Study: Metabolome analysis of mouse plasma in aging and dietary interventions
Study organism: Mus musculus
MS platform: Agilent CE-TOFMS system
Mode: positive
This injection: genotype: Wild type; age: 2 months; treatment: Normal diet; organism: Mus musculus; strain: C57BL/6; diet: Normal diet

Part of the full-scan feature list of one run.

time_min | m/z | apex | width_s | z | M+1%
40.62 | 429.319 | 2.7e3 | 107 | - | -
40.63 | 66.794 | 4.0e3 | 5 | - | -
40.65 | 377.323 | 2.7e3 | 5 | - | -
40.66 | 55.037 | 1.1e4 | 38 | - | -
40.66 | 97.173 | 4.0e3 | 7 | - | -
40.66 | 67.011 | 3.3e3 | 5 | - | -
40.67 | 66.521 | 5.3e3 | 8 | - | -
40.67 | 457.353 | 2.7e3 | 40 | - | -
40.67 | 83.149 | 2.7e3 | 12 | - | -
40.68 | 87.081 | 2.6e3 | 37 | - | -
40.69 | 65.837 | 1.2e4 | 5 | - | -
40.73 | 134.997 | 5.5e3 | 35 | - | -
40.73 | 135.027 | 3.0e3 | 25 | - | -
40.73 | 67.384 | 2.6e3 | 6 | - | -
40.74 | 116.986 | 5.3e3 | 25 | - | -
40.74 | 68.017 | 3.9e3 | 13 | - | -
40.75 | 66.728 | 4.0e3 | 7 | - | -
40.76 | 66.343 | 6.7e3 | 7 | - | -
40.76 | 75.075 | 4.8e3 | 4 | - | -
40.76 | 67.026 | 3.4e3 | 6 | - | -
40.77 | 66.936 | 3.3e3 | 5 | - | -
40.79 | 75.079 | 5.8e3 | 86 | - | -
40.81 | 65.865 | 1.1e4 | 3 | - | -
40.82 | 66.465 | 5.4e3 | 7 | - | -
40.82 | 67.295 | 2.9e3 | 11 | - | -
40.84 | 151.095 | 4.1e3 | 27 | - | -
40.84 | 66.813 | 3.8e3 | 3 | - | -
40.88 | 135.002 | 6.8e3 | 3 | - | -
40.88 | 66.502 | 5.3e3 | 7 | - | -
40.88 | 83.149 | 2.7e3 | 6 | - | -
40.89 | 165.063 | 4.8e3 | 43 | - | -
40.96 | 67.247 | 2.8e3 | 7 | - | -
40.97 | 66.441 | 5.8e3 | 5 | - | -
40.99 | 66.418 | 5.7e3 | 4 | - | -
41.01 | 65.902 | 1.0e4 | 5 | - | -
41.03 | 66.728 | 4.1e3 | 7 | - | -
41.05 | 457.345 | 3.1e3 | 8 | - | -
41.05 | 66.997 | 3.1e3 | 9 | - | -
41.05 | 67.313 | 2.7e3 | 3 | - | -
41.07 | 66.945 | 3.2e3 | 5 | - | -
41.08 | 66.757 | 3.8e3 | 3 | - | -
41.09 | 425.220 | 6.7e3 | 6 | - | -
41.09 | 66.568 | 4.8e3 | 3 | - | -
41.09 | 66.973 | 3.1e3 | 5 | - | -
41.11 | 65.991 | 9.3e3 | 5 | - | -
41.11 | 93.023 | 6.3e3 | 9 | - | -
41.14 | 93.019 | 6.6e3 | 37 | - | -
41.15 | 73.064 | 6.3e3 | 248 | - | -
41.18 | 68.020 | 4.0e3 | 16 | - | -
41.18 | 297.239 | 3.0e3 | 19 | - | -
41.19 | 162.996 | 5.2e3 | 121 | - | -
41.22 | 66.413 | 5.9e3 | 9 | - | -
41.23 | 425.213 | 6.3e3 | 9 | - | -
41.24 | 67.162 | 3.4e3 | 5 | - | -
41.24 | 66.988 | 3.1e3 | 6 | - | -
41.25 | 66.587 | 4.7e3 | 5 | - | -
41.26 | 134.997 | 6.9e3 | 103 | - | -
41.26 | 151.095 | 3.9e3 | 15 | - | -
41.26 | 84.962 | 3.5e3 | 50 | - | -
41.27 | 135.027 | 2.8e3 | 10 | - | -
41.27 | 297.245 | 2.6e3 | 9 | - | -
41.28 | 457.345 | 2.9e3 | 20 | - | -
41.31 | 64.017 | 3.7e3 | 82 | - | -
41.33 | 66.889 | 3.3e3 | 5 | - | -
41.34 | 182.033 | 3.0e3 | 20 | - | -
41.35 | 64.980 | 2.6e3 | 3 | - | -
41.38 | 87.080 | 2.9e3 | 13 | - | -
41.43 | 66.029 | 8.7e3 | 5 | - | -
41.43 | 151.088 | 4.1e3 | 5 | - | -
41.43 | 83.149 | 2.8e3 | 33 | - | -
41.46 | 66.160 | 1.3e4 | 5 | - | -
41.47 | 129.034 | 2.6e3 | 64 | - | -
41.48 | 67.332 | 2.8e3 | 7 | - | -
41.52 | 151.095 | 4.6e3 | 14 | - | -
41.53 | 66.672 | 4.3e3 | 8 | - | -
41.53 | 457.353 | 3.1e3 | 97 | - | -
41.54 | 135.027 | 3.6e3 | 23 | - | -
41.54 | 297.239 | 2.9e3 | 21 | - | -
41.55 | 65.818 | 1.2e4 | 5 | - | -
41.55 | 84.962 | 3.0e3 | 24 | - | -
41.55 | 195.027 | 2.6e3 | 21 | - | -
41.56 | 93.023 | 5.7e3 | 8 | - | -
41.56 | 116.996 | 4.8e3 | 19 | - | -
41.56 | 87.082 | 2.6e3 | 3 | - | -
41.58 | 68.998 | 5.7e3 | 175 | - | -
41.62 | 66.427 | 5.8e3 | 5 | - | -
41.62 | 66.493 | 5.6e3 | 5 | - | -
41.62 | 66.596 | 4.7e3 | 6 | - | -
41.63 | 251.074 | 3.1e3 | 117 | - | -
41.64 | 67.026 | 3.2e3 | 15 | - | -
41.65 | 425.213 | 7.4e3 | 14 | - | -
41.67 | 425.220 | 7.2e3 | 10 | - | -
41.67 | 151.088 | 4.0e3 | 5 | - | -
41.67 | 67.166 | 3.5e3 | 6 | - | -
41.68 | 55.037 | 1.0e4 | 15 | - | -
41.68 | 66.568 | 4.7e3 | 5 | - | -
41.69 | 68.019 | 4.1e3 | 12 | - | -
41.71 | 107.072 | 4.3e3 | 26 | - | -
41.71 | 64.020 | 3.3e3 | 11 | - | -
41.73 | 65.818 | 1.2e4 | 4 | - | -
